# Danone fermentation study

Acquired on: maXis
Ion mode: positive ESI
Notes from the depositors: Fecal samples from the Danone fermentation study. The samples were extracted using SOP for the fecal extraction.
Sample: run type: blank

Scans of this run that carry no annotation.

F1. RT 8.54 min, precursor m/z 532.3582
MAIN PEAKS, over 10%: m/z 80.948; 158.963; 170.030; 174.075; 184.892; 200.965; 215.088; 215.142; 226.950; 404.822; 416.014; 421.836; 450.001; 498.277; 529.404; 530.331; 530.419; 532.356

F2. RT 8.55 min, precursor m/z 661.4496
MAIN PEAKS, over 10%: m/z 661.453
OTHER PEAKS, up to 10%: m/z 87.047; 99.081; 175.133; 184.891; 185.879; 226.948; 235.164; 252.875; 264.139; 264.181; 320.862; 337.102; 346.801; 362.921; 591.596; 596.092; 658.978

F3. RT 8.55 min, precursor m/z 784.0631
MAIN PEAKS, over 10%: m/z 117.091; 158.963; 175.124; 200.953; 226.949; 273.181; 775.543; 776.058; 784.063
OTHER PEAKS, up to 10%: m/z 184.898; 216.921; 331.731; 365.144; 650.952; 719.484; 737.502; 764.952; 767.551

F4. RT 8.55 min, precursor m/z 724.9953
MAIN PEAKS, over 10%: m/z 87.044; 90.974; 145.082; 226.946; 252.884; 279.036; 320.758; 337.103; 403.269; 488.886; 648.400; 660.908; 704.456; 704.969; 705.337; 705.465; 712.715; 721.458

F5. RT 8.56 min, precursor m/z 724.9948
MAIN PEAKS, over 10%: m/z 87.044; 88.047; 158.963; 226.952; 241.105; 252.873; 320.871; 337.102; 358.194; 420.918; 473.274; 704.467; 704.976; 705.481; 705.987; 721.500; 723.017; 724.997

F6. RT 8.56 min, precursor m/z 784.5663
MAIN PEAKS, over 10%: m/z 117.090; 175.134; 182.904; 226.948; 233.164; 233.187; 273.186; 294.934; 313.192; 319.053; 365.134; 387.238; 635.357; 767.905; 775.557; 775.599; 776.892; 784.562

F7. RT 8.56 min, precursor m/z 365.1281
MAIN PEAKS, over 10%: m/z 90.949; 90.978; 158.964; 184.890; 220.105; 226.951; 227.000; 227.961; 243.094; 252.876; 296.903; 349.315; 361.826; 363.242
OTHER PEAKS, up to 10%: m/z 148.985; 151.143; 195.848; 228.960

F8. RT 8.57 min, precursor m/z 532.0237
MAIN PEAKS, over 10%: m/z 226.953; 362.926; 532.026
OTHER PEAKS, up to 10%: m/z 107.964; 184.889; 249.107; 256.949; 298.997; 327.045; 336.919; 395.230; 413.867; 420.813; 490.088; 496.324; 529.425; 530.305; 530.344

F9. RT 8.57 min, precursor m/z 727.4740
MAIN PEAKS, over 10%: m/z 724.995; 727.473
OTHER PEAKS, up to 10%: m/z 87.044; 184.885; 200.118; 226.951; 320.866; 417.250; 420.886; 430.908; 592.806; 675.438; 704.469; 704.975; 705.475; 725.188; 725.496; 725.599

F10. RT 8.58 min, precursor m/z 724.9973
MAIN PEAKS, over 10%: m/z 87.042; 216.918; 675.450; 704.455; 704.973; 705.471; 722.519; 724.996
OTHER PEAKS, up to 10%: m/z 89.050; 157.126; 175.128; 203.126; 229.122; 367.841; 515.312; 538.864; 685.453; 723.023

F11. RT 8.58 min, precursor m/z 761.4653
MAIN PEAKS, over 10%: m/z 117.092; 158.961; 184.888; 216.924; 226.950; 352.896; 354.892; 420.888; 446.750; 727.292; 727.473; 727.545; 727.968; 728.489; 757.528; 757.947; 758.018; 758.518

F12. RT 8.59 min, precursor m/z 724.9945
MAIN PEAKS, over 10%: m/z 87.043; 158.964; 203.129; 226.953; 316.202; 704.466; 704.974; 724.994
OTHER PEAKS, up to 10%: m/z 184.890; 200.125; 320.859; 341.191; 362.926; 457.271; 473.287; 676.458; 705.472; 722.512

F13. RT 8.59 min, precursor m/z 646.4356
MAIN PEAKS, over 10%: m/z 184.888; 337.105; 646.429
OTHER PEAKS, up to 10%: m/z 101.093; 177.122; 181.949; 226.942; 264.183; 291.875; 310.846; 320.862; 345.241; 365.138; 446.824; 532.432; 545.378; 643.442; 644.502

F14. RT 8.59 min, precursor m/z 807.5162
MAIN PEAKS, over 10%: m/z 131.036; 158.958; 184.893; 187.775; 200.953; 226.948; 265.968; 313.212; 416.706; 754.474; 784.503; 786.952; 789.294; 789.890; 804.495; 805.423; 805.565; 807.510

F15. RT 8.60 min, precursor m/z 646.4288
MAIN PEAKS, over 10%: m/z 337.101; 646.429
OTHER PEAKS, up to 10%: m/z 81.034; 101.090; 157.117; 158.964; 177.016; 206.138; 223.148; 226.951; 243.937; 320.861; 338.120; 441.297; 624.438; 643.939; 644.450; 644.506

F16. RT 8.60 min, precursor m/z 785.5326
MAIN PEAKS, over 10%: m/z 226.947; 365.145; 785.532
OTHER PEAKS, up to 10%: m/z 90.974; 158.962; 175.134; 233.173; 243.852; 329.198; 337.107; 342.857; 366.135; 406.439; 431.001; 726.045; 783.055; 783.242; 783.567

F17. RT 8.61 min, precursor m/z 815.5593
MAIN PEAKS, over 10%: m/z 90.980; 98.883; 116.079; 131.064; 161.025; 175.034; 184.889; 226.955; 243.942; 319.908; 727.501; 729.092; 748.800; 785.553; 786.033; 786.547; 787.036; 815.564

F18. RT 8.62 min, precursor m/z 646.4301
MAIN PEAKS, over 10%: m/z 337.103; 643.945; 646.427
OTHER PEAKS, up to 10%: m/z 81.027; 90.980; 99.081; 139.078; 157.121; 159.123; 206.140; 235.160; 322.219; 446.808; 487.323; 623.436; 623.919; 635.948; 644.448

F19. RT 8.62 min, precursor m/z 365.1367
MAIN PEAKS, over 10%: m/z 226.952; 365.136
OTHER PEAKS, up to 10%: m/z 80.947; 90.978; 97.101; 98.915; 158.962; 159.976; 184.889; 211.789; 230.979; 243.104; 244.101; 296.150; 323.663; 358.873; 363.112; 363.246

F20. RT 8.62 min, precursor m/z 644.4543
MAIN PEAKS, over 10%: m/z 99.081; 157.124; 177.127; 184.890; 200.956; 216.921; 226.950; 369.231; 427.257; 618.917; 623.438; 623.933; 624.423; 640.919; 641.414; 641.928; 642.437; 644.456

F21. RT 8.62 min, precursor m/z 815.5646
MAIN PEAKS, over 10%: m/z 117.093; 226.955; 346.783; 727.978; 813.583; 815.553
OTHER PEAKS, up to 10%: m/z 158.968; 187.094; 271.104; 301.096; 337.105; 362.924; 570.513; 785.540; 785.589; 786.537; 813.516; 813.698

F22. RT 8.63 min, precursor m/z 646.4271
MAIN PEAKS, over 10%: m/z 646.427
OTHER PEAKS, up to 10%: m/z 115.077; 158.962; 206.132; 226.949; 321.255; 322.221; 337.103; 362.923; 376.938; 388.846; 439.878; 543.357; 594.409; 623.418; 643.957; 644.054; 644.454

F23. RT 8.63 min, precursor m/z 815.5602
MAIN PEAKS, over 10%: m/z 184.887; 226.949; 786.534; 813.591; 815.568
OTHER PEAKS, up to 10%: m/z 200.952; 270.943; 292.952; 310.929; 352.793; 582.772; 727.490; 748.788; 783.206; 787.035; 792.141; 794.912; 813.093

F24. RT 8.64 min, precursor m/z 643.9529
MAIN PEAKS, over 10%: m/z 157.117; 184.884; 216.917; 226.951; 235.161; 285.274; 312.703; 353.893; 367.251; 371.226; 515.524; 623.429; 640.419; 640.910; 641.408; 641.941; 642.445; 643.952

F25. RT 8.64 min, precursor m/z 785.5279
MAIN PEAKS, over 10%: m/z 117.094; 226.952; 365.138; 785.534
OTHER PEAKS, up to 10%: m/z 161.011; 184.891; 185.994; 244.161; 362.848; 366.141; 583.884; 620.734; 622.227; 753.792; 756.211; 768.445; 783.589; 783.812

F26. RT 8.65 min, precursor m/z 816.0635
MAIN PEAKS, over 10%: m/z 816.061
OTHER PEAKS, up to 10%: m/z 157.102; 158.961; 184.890; 216.920; 226.952; 243.930; 268.957; 320.866; 362.927; 727.967; 785.532; 786.011; 786.530; 813.087; 813.612; 814.078; 814.555

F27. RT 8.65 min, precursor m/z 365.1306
MAIN PEAKS, over 10%: m/z 158.964; 365.136
OTHER PEAKS, up to 10%: m/z 90.977; 91.979; 105.031; 161.016; 162.015; 177.088; 184.889; 226.950; 227.986; 244.849; 250.880; 252.872; 294.942; 295.150; 363.199; 363.226

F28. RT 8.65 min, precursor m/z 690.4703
MAIN PEAKS, over 10%: m/z 90.977; 158.962; 226.951; 352.901; 690.467
OTHER PEAKS, up to 10%: m/z 80.950; 184.886; 200.955; 208.973; 216.920; 229.150; 273.156; 302.825; 337.101; 346.782; 384.868; 422.880; 611.890

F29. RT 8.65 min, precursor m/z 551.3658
MAIN PEAKS, over 10%: m/z 80.948; 87.036; 120.967; 148.987; 158.971; 226.948; 248.162; 280.271; 298.345; 531.368; 548.341; 551.373
OTHER PEAKS, up to 10%: m/z 101.098; 232.093; 300.829; 337.110; 423.132; 549.054

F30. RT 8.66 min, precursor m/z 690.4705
MAIN PEAKS, over 10%: m/z 226.949; 690.471
OTHER PEAKS, up to 10%: m/z 87.037; 117.091; 145.090; 158.964; 175.131; 184.888; 186.121; 316.981; 337.099; 352.896; 378.329; 488.767; 556.862; 655.433; 687.959; 688.503

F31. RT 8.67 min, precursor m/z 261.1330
MAIN PEAKS, over 10%: m/z 261.131
OTHER PEAKS, up to 10%: m/z 90.976; 136.108; 146.069; 164.924; 166.099; 179.109; 219.084; 245.158

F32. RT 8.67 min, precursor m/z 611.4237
MAIN PEAKS, over 10%: m/z 87.043; 185.140; 200.950; 206.143; 226.955; 336.924; 337.104; 404.919; 409.072; 605.138; 611.416
OTHER PEAKS, up to 10%: m/z 226.894; 475.147; 478.856; 593.714; 600.471; 609.042; 609.389

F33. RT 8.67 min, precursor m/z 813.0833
MAIN PEAKS, over 10%: m/z 117.089; 158.967; 175.134; 208.942; 216.940; 226.950; 233.167; 244.158; 252.873; 337.110; 366.144; 656.377; 674.841; 677.418; 717.838; 790.884; 805.278; 813.088

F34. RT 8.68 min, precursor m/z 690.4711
MAIN PEAKS, over 10%: m/z 690.475
OTHER PEAKS, up to 10%: m/z 81.029; 87.045; 90.979; 157.121; 158.964; 184.001; 216.923; 226.951; 352.890; 487.221; 488.870; 497.531; 657.603; 679.981; 687.505; 687.992; 688.516

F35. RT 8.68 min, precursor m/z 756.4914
MAIN PEAKS, over 10%: m/z 337.105; 754.033; 756.495
OTHER PEAKS, up to 10%: m/z 87.045; 99.080; 158.965; 174.936; 226.948; 338.104; 355.250; 527.340; 727.469; 733.419; 733.492; 733.682; 734.487; 754.468; 754.509

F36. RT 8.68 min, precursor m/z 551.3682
MAIN PEAKS, over 10%: m/z 551.374
OTHER PEAKS, up to 10%: m/z 81.030; 135.091; 140.973; 158.967; 215.139; 215.177; 216.925; 267.056; 282.885; 298.299; 333.935; 355.049; 425.827; 458.227; 486.984; 549.010; 549.764

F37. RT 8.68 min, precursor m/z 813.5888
MAIN PEAKS, over 10%: m/z 90.974; 99.083; 117.091; 175.133; 184.887; 215.145; 226.951; 255.168; 273.186; 301.008; 313.187; 346.780; 414.774; 675.300; 749.868; 811.112; 811.563; 813.582

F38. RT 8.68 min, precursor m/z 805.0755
MAIN PEAKS, over 10%: m/z 90.976; 99.043; 99.080; 117.089; 175.131; 186.126; 216.916; 226.952; 233.174; 244.139; 244.171; 273.190; 282.197; 313.203; 737.505; 762.515; 771.993; 772.042

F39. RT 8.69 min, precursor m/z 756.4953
MAIN PEAKS, over 10%: m/z 337.106; 754.017; 756.495
OTHER PEAKS, up to 10%: m/z 87.044; 226.953; 258.178; 337.045; 338.106; 345.237; 352.812; 362.927; 428.974; 727.498; 733.492; 733.988; 734.496; 753.530; 754.513

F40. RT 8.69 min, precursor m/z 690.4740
MAIN PEAKS, over 10%: m/z 690.475
OTHER PEAKS, up to 10%: m/z 90.975; 157.123; 184.889; 206.139; 216.921; 226.951; 420.881; 456.847; 488.779; 488.872; 527.361; 556.755; 622.854; 643.449; 667.785; 688.005; 688.497

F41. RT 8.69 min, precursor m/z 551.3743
MAIN PEAKS, over 10%: m/z 551.369
OTHER PEAKS, up to 10%: m/z 81.032; 184.884; 226.923; 247.833; 282.280; 298.357; 311.135; 313.196; 337.074; 338.244; 389.262; 438.280; 478.585; 525.863; 532.365; 533.297; 548.350

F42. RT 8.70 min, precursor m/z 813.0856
MAIN PEAKS, over 10%: m/z 117.091; 175.136; 216.923; 226.949; 291.217; 337.092; 447.300; 487.321; 505.338; 603.408; 608.772; 727.440; 727.979; 751.980; 794.705; 804.562; 809.720; 813.077

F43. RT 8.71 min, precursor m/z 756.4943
MAIN PEAKS, over 10%: m/z 754.517; 756.495
OTHER PEAKS, up to 10%: m/z 87.044; 200.122; 216.915; 226.951; 316.205; 337.107; 338.111; 649.423; 704.962; 710.992; 711.497; 733.399; 733.487; 733.991; 734.498; 754.015

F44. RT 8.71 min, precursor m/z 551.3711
MAIN PEAKS, over 10%: m/z 551.371
OTHER PEAKS, up to 10%: m/z 119.835; 125.087; 133.994; 136.112; 147.004; 149.021; 158.965; 184.888; 186.903; 244.170; 298.352; 491.160; 505.326; 531.991; 543.081; 543.862; 548.382

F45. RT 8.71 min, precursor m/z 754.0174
MAIN PEAKS, over 10%: m/z 87.043; 184.891; 200.123; 216.924; 242.850; 256.143; 337.105; 704.481; 704.964; 710.997; 733.497; 733.988; 734.494; 734.994; 752.029; 754.017
OTHER PEAKS, up to 10%: m/z 316.717; 710.493

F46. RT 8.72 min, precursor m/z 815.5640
MAIN PEAKS, over 10%: m/z 815.564
OTHER PEAKS, up to 10%: m/z 99.082; 117.089; 175.133; 186.121; 226.955; 233.172; 273.185; 302.210; 737.502; 812.593; 813.083; 813.596

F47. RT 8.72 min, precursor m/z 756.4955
MAIN PEAKS, over 10%: m/z 756.496
OTHER PEAKS, up to 10%: m/z 87.044; 90.979; 200.120; 200.949; 203.129; 226.949; 337.103; 338.109; 371.242; 475.288; 704.469; 704.985; 733.499; 733.993; 734.500; 754.018; 754.523

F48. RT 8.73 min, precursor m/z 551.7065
MAIN PEAKS, over 10%: m/z 551.707
OTHER PEAKS, up to 10%: m/z 81.032; 101.070; 115.074; 184.891; 215.150; 226.946; 235.097; 273.695; 282.186; 297.341; 312.296; 331.216; 381.301; 384.050; 438.785; 529.308; 549.336

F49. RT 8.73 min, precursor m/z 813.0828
MAIN PEAKS, over 10%: m/z 99.078; 117.092; 184.888; 200.951; 226.953; 233.175; 256.169; 331.875; 390.242; 429.276; 784.880; 792.031; 804.580; 807.115; 808.799; 810.211; 810.604; 813.090

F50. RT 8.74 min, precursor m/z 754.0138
MAIN PEAKS, over 10%: m/z 87.044; 229.141; 337.105; 733.492; 733.981; 734.505; 754.019
OTHER PEAKS, up to 10%: m/z 81.033; 99.082; 158.963; 203.128; 226.949; 261.170; 287.189; 681.973; 704.477; 710.989; 735.524

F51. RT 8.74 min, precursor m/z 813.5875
MAIN PEAKS, over 10%: m/z 117.084; 158.963; 175.138; 186.126; 216.921; 226.952; 251.191; 284.923; 313.202; 331.229; 445.277; 621.426; 677.443; 737.510; 804.571; 809.989; 811.708; 813.582

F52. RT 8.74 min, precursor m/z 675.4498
MAIN PEAKS, over 10%: m/z 226.956; 337.105; 365.139; 675.449
OTHER PEAKS, up to 10%: m/z 157.119; 158.961; 175.135; 200.953; 291.213; 336.923; 337.141; 400.907; 424.149; 472.895; 472.963; 631.394; 672.118; 672.451

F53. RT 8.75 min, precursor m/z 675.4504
MAIN PEAKS, over 10%: m/z 365.140; 675.448
OTHER PEAKS, up to 10%: m/z 87.046; 99.078; 157.120; 198.956; 200.953; 235.161; 252.872; 336.932; 337.101; 346.789; 404.904; 573.335; 652.435; 672.965; 673.465; 673.501

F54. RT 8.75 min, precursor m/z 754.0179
MAIN PEAKS, over 10%: m/z 87.043; 90.974; 184.889; 216.928; 226.947; 316.207; 337.104; 338.108; 441.295; 533.335; 681.466; 733.492; 733.981; 734.004; 734.497; 751.489; 751.821; 754.016

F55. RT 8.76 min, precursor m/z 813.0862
MAIN PEAKS, over 10%: m/z 117.090; 158.964; 175.134; 176.146; 200.956; 227.126; 233.175; 235.164; 331.741; 337.104; 727.986; 728.982; 738.504; 768.542; 776.087; 808.282; 808.966; 813.088

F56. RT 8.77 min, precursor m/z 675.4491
MAIN PEAKS, over 10%: m/z 337.109; 675.453
OTHER PEAKS, up to 10%: m/z 87.044; 184.888; 216.163; 227.081; 365.133; 585.518; 588.890; 589.353; 629.921; 631.403; 652.443; 672.099; 672.448; 672.972; 673.462; 673.917

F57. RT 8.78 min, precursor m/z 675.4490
MAIN PEAKS, over 10%: m/z 675.448
OTHER PEAKS, up to 10%: m/z 99.080; 158.963; 200.952; 206.136; 226.945; 337.103; 365.133; 371.239; 372.246; 404.913; 473.824; 631.415; 640.923; 652.443; 652.942; 672.968; 673.477

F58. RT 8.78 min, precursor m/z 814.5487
MAIN PEAKS, over 10%: m/z 814.559
OTHER PEAKS, up to 10%: m/z 90.976; 99.086; 101.097; 120.985; 186.125; 226.950; 226.973; 232.903; 352.898; 429.288; 735.285; 770.738; 784.678; 785.524; 801.803; 805.093; 811.376

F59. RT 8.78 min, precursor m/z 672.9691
MAIN PEAKS, over 10%: m/z 158.966; 268.816; 352.800; 617.117; 652.452; 652.945; 669.426; 669.936; 670.432; 670.939
OTHER PEAKS, up to 10%: m/z 175.129; 243.941; 337.106; 439.819; 585.384; 631.401; 647.428; 667.193

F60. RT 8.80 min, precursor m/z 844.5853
MAIN PEAKS, over 10%: m/z 226.949; 815.557; 816.077; 842.604; 844.583
OTHER PEAKS, up to 10%: m/z 90.974; 158.963; 346.791; 368.771; 447.726; 498.901; 647.456; 758.507; 773.038; 814.544; 815.051; 826.559; 840.894

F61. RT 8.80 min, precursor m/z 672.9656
MAIN PEAKS, over 10%: m/z 117.088; 157.123; 158.123; 200.949; 227.855; 337.100; 338.897; 371.232; 640.409; 652.456; 653.985; 659.616; 669.420; 669.939; 670.449; 670.932; 670.962; 671.464

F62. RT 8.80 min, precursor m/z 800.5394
MAIN PEAKS, over 10%: m/z 81.033; 118.093; 158.967; 184.884; 200.954; 215.151; 226.948; 252.877; 320.854; 346.789; 352.794; 365.139; 388.849; 462.842; 796.535; 797.043; 798.039; 800.536

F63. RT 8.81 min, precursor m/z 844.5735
MAIN PEAKS, over 10%: m/z 226.950; 842.607; 844.582
OTHER PEAKS, up to 10%: m/z 184.889; 233.186; 234.167; 344.925; 365.132; 366.136; 384.423; 430.912; 466.765; 526.875; 776.744; 797.566; 813.362; 814.581; 815.557

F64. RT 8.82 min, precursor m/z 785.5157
MAIN PEAKS, over 10%: m/z 785.515
OTHER PEAKS, up to 10%: m/z 87.045; 216.918; 226.950; 252.882; 253.969; 299.180; 352.047; 359.196; 565.760; 618.936; 756.488; 762.209; 762.515; 763.021; 777.114; 783.035; 783.536

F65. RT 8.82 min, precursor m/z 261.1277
MAIN PEAKS, over 10%: m/z 261.130
OTHER PEAKS, up to 10%: m/z 87.042; 90.976; 95.088; 107.052; 220.139; 222.852; 245.121

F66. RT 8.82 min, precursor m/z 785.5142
MAIN PEAKS, over 10%: m/z 783.042; 783.537; 785.513
OTHER PEAKS, up to 10%: m/z 90.975; 158.963; 184.887; 226.950; 242.849; 362.923; 365.133; 733.975; 742.489; 757.512; 762.500; 763.031; 779.427; 783.174; 783.371

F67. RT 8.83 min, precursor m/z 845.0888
MAIN PEAKS, over 10%: m/z 226.951; 843.560; 845.086
OTHER PEAKS, up to 10%: m/z 117.100; 158.960; 175.948; 284.846; 302.216; 336.923; 362.925; 365.131; 543.953; 776.720; 814.548; 815.562; 816.565; 821.884; 842.101

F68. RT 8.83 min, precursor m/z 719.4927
MAIN PEAKS, over 10%: m/z 719.494
OTHER PEAKS, up to 10%: m/z 128.948; 157.119; 158.963; 184.889; 226.952; 238.186; 243.943; 252.877; 285.067; 286.831; 378.873; 447.929; 456.846; 523.755; 634.765; 676.057; 717.485

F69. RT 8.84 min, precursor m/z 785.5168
MAIN PEAKS, over 10%: m/z 783.041; 783.544; 785.517
OTHER PEAKS, up to 10%: m/z 87.043; 184.888; 226.948; 229.137; 733.492; 734.491; 739.510; 756.503; 757.015; 762.521; 763.005; 763.499; 764.018; 783.200; 783.879

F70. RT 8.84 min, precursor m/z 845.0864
MAIN PEAKS, over 10%: m/z 842.612; 845.083
OTHER PEAKS, up to 10%: m/z 87.046; 117.088; 162.997; 184.889; 216.928; 226.955; 313.193; 365.137; 408.970; 420.888; 807.541; 815.559; 842.106; 842.417; 843.122; 843.545

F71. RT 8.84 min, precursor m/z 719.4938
MAIN PEAKS, over 10%: m/z 184.887; 717.005; 719.499
OTHER PEAKS, up to 10%: m/z 101.056; 172.972; 226.950; 243.945; 296.904; 302.090; 336.933; 344.935; 346.792; 422.474; 516.025; 635.156; 711.255; 717.400; 717.519

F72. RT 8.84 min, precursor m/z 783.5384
MAIN PEAKS, over 10%: m/z 87.044; 97.066; 158.966; 226.950; 252.876; 365.137; 515.322; 635.781; 712.475; 734.480; 735.000; 740.016; 762.506; 763.025; 763.521; 778.394; 779.538; 783.537

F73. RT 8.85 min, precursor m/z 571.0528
MAIN PEAKS, over 10%: m/z 571.050
OTHER PEAKS, up to 10%: m/z 81.036; 99.016; 140.084; 184.892; 200.949; 226.952; 252.875; 267.174; 297.862; 329.159; 336.892; 336.927; 404.913; 513.164; 551.389; 569.361; 569.432

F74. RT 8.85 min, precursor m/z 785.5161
MAIN PEAKS, over 10%: m/z 783.541; 785.515
OTHER PEAKS, up to 10%: m/z 81.031; 87.044; 145.089; 184.885; 200.120; 226.954; 403.277; 708.442; 733.497; 739.515; 756.515; 762.507; 763.018; 763.508; 783.036; 783.721
